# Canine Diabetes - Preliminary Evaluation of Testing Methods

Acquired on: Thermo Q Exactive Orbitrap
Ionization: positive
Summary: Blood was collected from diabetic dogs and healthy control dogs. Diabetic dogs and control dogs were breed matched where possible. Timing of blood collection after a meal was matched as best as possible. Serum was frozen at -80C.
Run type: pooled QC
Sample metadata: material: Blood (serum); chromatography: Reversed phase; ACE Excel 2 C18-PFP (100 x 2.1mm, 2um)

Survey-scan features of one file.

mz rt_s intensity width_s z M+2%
332.672 878 3.0e5 4 2 -
311.663 878 2.6e5 3 - -
92.503 878 2.5e5 7 - -
332.176 878 2.5e5 4 - -
312.159 878 2.5e5 5 2 -
311.161 878 6.4e5 4 - -
424.362 878 2.7e5 3 1 -
310.161 878 2.7e5 4 - -
331.674 878 6.5e5 4 - -
89.507 879 7.7e5 3 - -
90.526 879 5.2e5 3 - -
91.008 879 3.2e5 1 - -
89.507 880 7.5e5 2 - -
89.008 880 5.0e5 4 - -
399.307 880 3.8e5 6 - -
81.520 880 4.9e5 6 - -
482.404 881 4.9e5 6 1 -
90.526 881 5.5e5 2 - -
110.989 881 2.5e5 2 - -
91.008 881 3.2e5 2 - -
89.008 882 4.4e5 2 - -
313.142 882 3.5e5 2 1 -
149.023 882 1.5e6 2 1 -
205.085 882 9.3e5 2 1 -
229.582 882 4.0e5 2 2 -
209.069 882 3.1e5 2 2 -
91.008 883 3.3e5 2 - -
110.989 883 2.7e5 2 - -
85.076 883 2.9e5 1 - -
228.232 884 2.4e5 5 1 -
380.336 884 4.1e5 3 1 -
89.507 884 7.5e5 5 - -
89.008 885 4.9e5 3 - -
443.333 885 3.5e5 6 - -
438.378 885 8.3e5 7 1 -
85.076 885 3.7e5 1 - -
256.299 886 3.5e5 8 - -
91.008 886 3.1e5 2 - -
110.989 886 2.6e5 3 - -
92.503 886 2.7e5 2 - -
110.023 887 2.8e5 2 - -
91.008 888 2.7e5 2 - -
92.503 888 2.6e5 10 - -
319.283 888 2.8e5 2 1 -
336.310 888 5.8e5 3 1 -
74.060 888 4.1e5 2 - -
341.265 888 3.0e5 2 1 -
89.507 888 6.2e5 2 - -
445.119 888 4.8e5 3 1 30
463.129 889 4.6e5 3 1 33
480.156 889 4.1e5 3 - -
89.008 889 5.3e5 7 - -
485.112 889 2.7e5 2 1 26
286.310 889 3.3e5 4 - -
399.307 890 4.7e5 6 1 -
377.325 890 3.6e5 7 1 -
110.989 890 2.5e5 2 - -
394.352 890 1.2e6 6 1 5
74.060 890 4.3e5 2 - -
424.341 892 3.2e5 4 1 -
89.507 893 7.1e5 2 - -
74.060 893 4.7e5 1 - -
110.990 893 2.5e5 2 - -
89.008 894 4.7e5 1 - -
74.060 894 4.3e5 2 - -
355.280 894 4.9e5 6 1 -
91.008 894 3.3e5 10 - -
89.008 895 5.0e5 4 - -
110.023 895 3.2e5 113 - -
350.325 895 9.6e5 7 1 -
71.085 895 2.4e5 1 - -
111.519 895 8.8e5 245 - -
89.507 895 7.0e5 3 - -
81.520 895 3.4e5 1 - -
333.298 895 3.4e5 6 - -
304.298 896 2.6e5 3 1 -
574.575 896 2.4e5 3 1 -
97.076 896 3.4e5 277 - -
120.025 897 1.0e6 11 - -
71.085 897 3.8e5 3 - -
110.988 897 2.4e5 4 - -
74.060 897 4.3e5 9 - -
90.526 897 4.2e5 3 - -
121.023 897 4.5e5 9 - -
242.177 898 3.9e5 1 1 -
89.507 898 7.0e5 3 - -
71.085 899 2.7e5 1 - -
809.586 899 8.3e5 154 - -
81.520 899 3.7e5 4 - -
91.008 899 3.4e5 3 - -
90.526 900 3.6e5 3 - -
81.520 900 2.7e5 1 - -
92.503 901 2.8e5 2 - -
89.507 901 6.2e5 3 - -
111.051 901 2.6e5 16 - -
783.571 901 5.1e5 132 - -
199.169 902 4.2e5 3 1 -
81.520 902 3.1e5 1 - -
92.503 902 2.4e5 2 - -
85.076 903 8.1e5 1 - -
